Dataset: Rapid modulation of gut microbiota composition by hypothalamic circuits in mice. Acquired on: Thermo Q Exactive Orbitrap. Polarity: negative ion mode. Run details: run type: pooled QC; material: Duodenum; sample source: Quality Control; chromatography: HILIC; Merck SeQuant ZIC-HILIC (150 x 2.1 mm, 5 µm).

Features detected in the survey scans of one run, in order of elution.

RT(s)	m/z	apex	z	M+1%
517	149.0479	1.1e5	-	-
517	128.9609	1.1e5	-	-
517	228.0837	1.1e5	-	-
517	327.0936	1.0e5	-	-
517	129.9770	9.7e4	-	-
517	142.9829	9.3e4	-	-
517	90.9970	9.1e4	-	-
517	118.9053	8.1e4	-	-
517	82.9466	7.8e4	-	-
517	201.0654	7.8e4	-	-
517	137.0369	7.4e4	-	-
517	92.9755	7.0e4	-	-
517	454.2663	6.8e4	-	-
517	126.0210	6.3e4	-	-
517	140.0365	5.9e4	-	-
517	91.0171	5.6e4	-	-
517	171.0673	4.2e4	-	-
517	84.9437	3.5e4	-	-
517	136.0165	2.9e4	-	-
521	288.6194	5.8e5	2	27
521	242.0521	4.3e5	-	-
521	248.9220	2.4e5	-	-
521	232.9314	2.2e5	-	-
521	578.2466	2.2e5	-	-
521	187.9426	2.1e5	-	-
521	135.9722	1.6e5	-	-
521	236.0052	1.5e5	-	-
521	496.2733	1.2e5	-	-
521	80.9656	1.1e5	-	-
521	442.2671	7.5e4	-	-
521	245.9472	6.3e4	-	-
521	137.0004	4.0e4	-	-
521	85.0047	3.0e4	-	-
524	68.9958	5.5e5	-	-
524	468.2829	3.6e5	-	-
524	227.1407	1.1e5	-	-
524	405.2146	8.1e4	-	-
524	153.0316	5.5e4	-	-
524	156.0064	5.3e4	-	-
527	366.1805	6.0e5	-	-
527	401.2407	5.6e5	1	20
527	237.1014	4.4e5	-	-
527	124.0164	3.5e5	-	-
527	687.5400	1.9e5	-	-
527	425.1981	1.6e5	-	-
527	239.0985	1.5e5	-	-
527	354.1263	1.4e5	-	-
527	226.0127	1.2e5	-	-
527	212.9992	1.1e5	-	-
527	197.0130	7.5e4	-	-
527	112.9895	5.9e4	-	-
527	356.1229	5.8e4	-	-
527	247.0040	5.7e4	-	-
527	173.0576	4.2e4	-	-
527	185.0575	4.1e4	-	-
530	201.8028	5.6e5	-	-
530	134.8663	5.6e5	-	-
530	145.0154	4.4e5	-	-
530	316.1881	4.1e5	-	-
530	379.1755	3.6e5	-	-
530	343.1992	3.5e5	-	-
530	211.0021	3.0e5	-	-
530	192.0344	2.9e5	-	-
530	132.9556	2.7e5	-	-
530	223.9004	2.7e5	-	-
530	169.0516	2.7e5	-	-
530	193.8162	2.3e5	-	-
530	166.0652	2.1e5	-	-
530	368.1775	2.1e5	-	-
530	207.8373	2.1e5	-	-
530	245.0070	2.1e5	-	-
530	205.8401	2.0e5	-	-
530	147.0310	1.8e5	-	-
530	258.8188	1.8e5	-	-
530	173.0821	1.7e5	-	-
530	413.2408	1.7e5	-	-
530	133.0103	1.5e5	-	-
530	134.8959	1.4e5	-	-
530	176.0436	1.4e5	-	-
530	228.0104	1.3e5	-	-
530	96.9705	1.1e5	-	-
530	72.9933	1.1e5	-	-
530	185.0230	1.1e5	-	-
530	245.0964	9.3e4	-	-
530	196.8118	6.9e4	-	-
530	152.9874	6.1e4	-	-
530	512.2680	4.9e4	-	-
530	155.0474	3.8e4	-	-
530	132.0313	3.2e4	-	-
534	578.3022	4.8e5	-	-
534	358.1986	3.4e5	-	-
534	233.0968	3.3e5	-	-
534	91.0277	3.0e5	-	-
534	136.8644	2.6e5	-	-
534	227.0777	2.5e5	-	-
534	393.1909	2.5e5	1	14
534	92.9287	2.4e5	-	-
534	429.2357	2.4e5	-	-
534	174.0466	2.2e5	-	-
534	165.8376	1.9e5	-	-
534	160.8362	1.8e5	-	-
534	94.9259	1.8e5	-	-
534	160.8503	1.7e5	-	-
534	162.8474	1.7e5	-	-
534	177.9139	9.2e4	-	-
534	298.1772	9.2e4	-	-
534	390.1709	9.1e4	-	-
534	196.0413	8.9e4	-	-
534	190.0188	8.6e4	-	-
534	112.0417	8.2e4	-	-
534	394.1753	5.6e4	-	-
534	160.8980	5.3e4	-	-
534	94.0054	4.6e4	-	-
534	350.1096	4.6e4	-	-
537	210.9322	5.3e5	-	-
537	208.9864	2.7e5	-	-
537	317.0648	1.3e5	-	-
537	145.0518	1.2e5	-	-
537	425.1634	9.1e4	-	-
537	389.1867	6.8e4	-	-
540	220.9628	6.0e5	-	-
540	415.2202	3.8e5	-	-
540	144.9711	3.4e5	-	-
540	125.9476	2.9e5	-	-
540	123.9506	2.7e5	-	-
540	106.9239	1.7e5	-	-
540	200.9556	1.5e5	-	-
540	253.8267	1.4e5	-	-
540	155.8668	7.6e4	-	-
540	80.9948	5.9e4	-	-
543	566.3473	2.9e5	-	-
547	344.1830	4.4e5	1	14
547	288.9752	3.1e5	-	-
547	310.1353	1.0e5	-	-
550	181.0727	4.6e5	-	-
550	71.0139	3.8e5	-	-
550	308.1382	2.8e5	-	-
550	227.0778	2.6e5	-	-
550	428.2512	2.5e5	-	-
550	467.2279	2.1e5	-	-
550	431.2513	1.9e5	-	-
550	386.1334	1.2e5	-	-
550	458.2619	1.1e5	-	-
550	494.2391	6.5e4	-	-
550	90.9866	5.4e4	-	-
553	86.0001	5.5e5	-	-
553	80.9656	4.2e5	-	-
553	348.1599	3.8e5	-	-
553	272.1613	2.5e5	1	25
553	275.0537	1.6e5	-	-
553	191.0205	9.6e4	-	-
553	92.0106	8.4e4	-	-
553	205.0360	6.9e4	-	-
553	91.9908	6.8e4	-	-
556	287.0077	3.1e5	-	-
556	162.8330	1.7e5	-	-
556	279.2329	1.3e5	-	-
556	313.0779	1.0e5	-	-
556	500.2716	9.8e4	-	-
556	284.1615	8.0e4	-	-
556	328.1876	4.4e4	-	-
556	472.2774	4.2e4	-	-
559	138.9719	2.5e5	-	-
559	317.0645	2.3e5	-	-
559	219.8457	2.2e5	-	-
559	253.8268	2.0e5	-	-
559	269.0876	1.8e5	-	-
559	85.0300	1.4e5	-	-
559	459.2460	1.4e5	-	-
559	355.1990	1.1e5	-	-
559	100.0049	7.8e4	-	-
559	453.2860	6.8e4	-	-
559	69.0095	4.9e4	-	-
559	162.7849	3.8e4	-	-
563	199.0385	5.7e5	-	-
563	352.1647	4.8e5	-	-
563	162.8339	2.0e5	-	-
563	119.9483	1.2e5	-	-
563	354.1617	1.1e5	-	-
563	168.9821	1.1e5	-	-
563	88.9887	9.5e4	-	-
563	334.1441	9.4e4	-	-
563	96.9611	6.6e4	-	-
563	399.2251	4.9e4	-	-
563	502.2873	4.8e4	-	-
563	183.0562	4.7e4	-	-
563	155.8755	3.9e4	-	-
566	159.8797	6.2e5	-	-
566	214.8806	5.2e5	-	-
566	185.8665	4.8e5	-	-
566	190.9293	4.7e5	-	-
566	161.8769	4.4e5	-	-
566	209.0673	4.0e5	-	-
566	302.1719	3.1e5	-	-
566	338.1487	3.1e5	-	-
566	141.8692	2.9e5	-	-
566	90.9802	2.4e5	-	-
566	66.0098	2.2e5	-	-
566	143.8663	2.0e5	-	-
566	83.0256	1.9e5	-	-
566	216.8774	1.8e5	-	-
566	223.0860	1.3e5	-	-
566	170.8719	1.2e5	-	-
566	255.0723	1.1e5	-	-
566	63.9925	8.5e4	-	-
566	122.9769	7.9e4	-	-
566	163.8739	7.6e4	-	-
566	160.8982	7.3e4	-	-
566	453.2117	7.2e4	-	-
566	227.9372	7.1e4	-	-
566	273.9420	6.6e4	-	-
566	309.0464	6.4e4	-	-
566	194.1042	6.3e4	-	-
566	222.9034	5.8e4	-	-
566	162.8957	4.9e4	-	-
566	121.9453	4.9e4	-	-
566	173.0576	3.6e4	-	-
569	135.0326	5.3e5	-	-
569	289.0693	3.9e5	-	-
569	409.1863	3.4e5	-	-
569	256.8221	2.8e5	-	-
569	299.0982	2.2e5	-	-
569	133.0101	2.2e5	-	-
569	258.8188	1.7e5	-	-
569	261.8129	1.6e5	-	-
569	180.9006	1.2e5	-	-
569	411.1835	1.2e5	-	-
569	444.2464	1.0e5	-	-
569	260.8157	9.1e4	-	-
569	417.2358	6.4e4	-	-
569	138.8614	5.3e4	-	-
569	161.0104	5.0e4	-	-
569	202.9299	3.3e4	-	-
572	316.0887	1.4e5	-	-
572	291.0666	1.4e5	-	-
572	126.8823	6.9e4	-	-
572	160.0627	6.7e4	-	-
572	200.9542	5.7e4	-	-
572	185.0940	4.6e4	-	-
572	170.8342	3.5e4	-	-
575	68.9958	4.9e5	-	-
575	293.1140	4.0e5	-	-
575	133.0198	2.4e5	-	-
575	228.9826	1.0e5	-	-
575	154.9486	9.7e4	-	-
575	172.8688	8.4e4	-	-
575	414.2361	8.3e4	-	-
575	107.9951	7.4e4	-	-
575	278.9301	6.9e4	-	-
575	133.0238	6.9e4	-	-
575	159.0674	6.8e4	-	-
575	189.9325	6.5e4	-	-
575	104.9551	5.3e4	-	-
575	171.0674	5.2e4	-	-
575	82.9466	5.1e4	-	-
575	165.0204	4.6e4	-	-
575	84.9437	4.5e4	-	-
575	219.9088	3.1e4	-	-
579	286.9118	4.3e5	-	-
579	195.0518	3.2e5	-	-
579	385.2093	3.2e5	-	-
579	130.9585	3.0e5	-	-
579	209.9348	2.8e5	-	-
579	316.1515	2.5e5	-	-
579	232.9251	2.3e5	-	-
579	146.9672	1.8e5	-	-
579	135.9722	1.8e5	-	-
579	288.9088	1.7e5	-	-
579	102.9578	1.6e5	-	-
579	290.1179	1.5e5	-	-
579	236.9536	1.4e5	-	-
579	182.9811	1.4e5	-	-
579	310.9022	1.2e5	-	-
579	320.1287	1.1e5	-	-
579	642.3473	1.1e5	-	-
579	173.9586	1.1e5	-	-
579	219.9636	1.0e5	-	-
579	211.9317	9.6e4	-	-
579	63.9925	9.4e4	-	-
579	187.0985	8.8e4	-	-
579	139.0049	8.4e4	-	-
579	344.1830	8.1e4	-	-
579	126.0210	6.2e4	-	-
579	227.1042	4.5e4	-	-
582	379.1756	6.1e5	-	-
582	148.0450	6.1e5	-	-
582	231.1354	5.3e5	-	-
582	219.0151	4.4e5	-	-
582	137.1057	3.9e5	-	-
582	594.2412	3.8e5	1	28
582	406.1947	3.7e5	-	-
582	150.0242	2.9e5	-	-
582	133.0208	2.7e5	-	-
582	357.2147	2.3e5	-	-
582	313.0533	1.7e5	-	-
582	236.0051	1.6e5	-	-
582	238.0208	1.6e5	-	-
582	314.1721	1.5e5	-	-
582	154.9998	1.4e5	-	-
582	177.0414	8.4e4	-	-
582	134.0505	7.9e4	-	-
582	453.3051	7.2e4	-	-
582	61.9899	7.2e4	-	-
582	393.1911	7.0e4	-	-
582	156.0064	6.8e4	-	-
582	172.0265	6.8e4	-	-
582	121.0056	6.3e4	-	-
582	111.0101	6.3e4	-	-
582	472.2412	6.0e4	-	-
582	116.9085	5.9e4	-	-
582	174.0135	5.7e4	-	-
582	126.9064	5.1e4	-	-
582	73.9708	5.0e4	-	-
582	178.9782	4.9e4	-	-
582	403.3069	4.9e4	-	-
582	160.0448	3.9e4	-	-
582	304.2361	3.7e4	-	-
582	182.9231	2.7e4	-	-
585	219.0815	2.4e5	-	-
585	253.0962	2.3e5	-	-
585	280.1150	1.7e5	-	-
585	463.1870	1.3e5	-	-
585	512.2683	1.2e5	-	-
585	395.1694	1.1e5	-	-
585	159.9730	1.1e5	-	-
585	488.2728	9.6e4	-	-
585	362.8753	6.5e4	-	-
585	118.0173	4.0e4	-	-
585	61.9753	2.5e4	-	-
588	222.0811	4.9e5	-	-
588	278.1145	4.9e5	-	-
588	212.0241	2.0e5	-	-
588	80.9656	1.8e5	-	-
588	456.2463	8.1e4	-	-
588	88.0046	7.5e4	-	-
588	150.9927	3.8e4	-	-
588	144.9246	3.2e4	-	-
592	259.1297	5.3e5	-	-
592	131.0362	4.8e5	-	-
592	149.0466	3.8e5	-	-
592	90.9808	2.7e5	-	-
592	330.1672	2.6e5	1	26
592	293.0489	2.2e5	-	-
592	269.0877	2.0e5	-	-
592	367.1722	1.9e5	-	-
592	292.1302	1.8e5	-	-
592	585.2888	1.3e5	-	-
592	387.1885	1.1e5	-	-
592	90.9932	1.0e5	-	-
592	92.0107	9.4e4	-	-
592	96.0100	9.2e4	-	-
592	125.0257	8.4e4	-	-
592	445.2304	8.3e4	-	-
592	341.1835	8.0e4	-	-
592	91.0291	7.3e4	-	-
592	188.9337	3.2e4	-	-
595	87.0094	5.2e5	-	-
595	529.2624	5.0e5	-	-
595	135.0317	4.9e5	-	-
595	248.0539	2.7e5	-	-
595	332.1827	2.0e5	-	-
595	401.2045	1.9e5	-	-
595	306.9997	1.3e5	-	-
595	359.1938	1.2e5	-	-
595	239.0776	1.2e5	-	-
595	85.0300	1.1e5	-	-
595	394.1628	1.0e5	-	-
595	62.9854	5.8e4	-	-
598	386.2047	3.1e5	-	-
598	329.1831	1.9e5	-	-
598	316.1515	1.8e5	-	-
598	103.0048	9.8e4	-	-
598	324.1333	9.4e4	-	-
598	137.0288	8.5e4	-	-
598	197.0675	7.1e4	-	-
598	430.2312	6.7e4	-	-
598	154.0158	6.5e4	-	-
598	144.9930	4.8e4	-	-
598	223.0466	3.6e4	-	-
601	245.1142	6.1e5	1	9
601	133.0108	3.1e5	-	-
601	297.1455	2.9e5	-	-
601	162.9835	6.9e4	-	-
601	114.0208	6.6e4	-	-
601	118.0061	5.1e4	-	-
601	143.9532	4.9e4	-	-
604	251.1037	4.8e5	-	-
604	152.0495	4.3e5	-	-
604	154.0466	1.6e5	-	-
604	408.8813	8.7e4	-	-
604	173.0576	7.1e4	-	-
604	192.9296	6.6e4	-	-
604	132.9744	6.5e4	-	-
604	260.1330	5.6e4	-	-
604	132.0314	5.3e4	-	-
604	133.0249	5.2e4	-	-
604	190.0551	4.8e4	-	-
604	218.1038	4.6e4	-	-
608	315.1676	5.0e5	-	-
608	164.8371	4.4e5	-	-
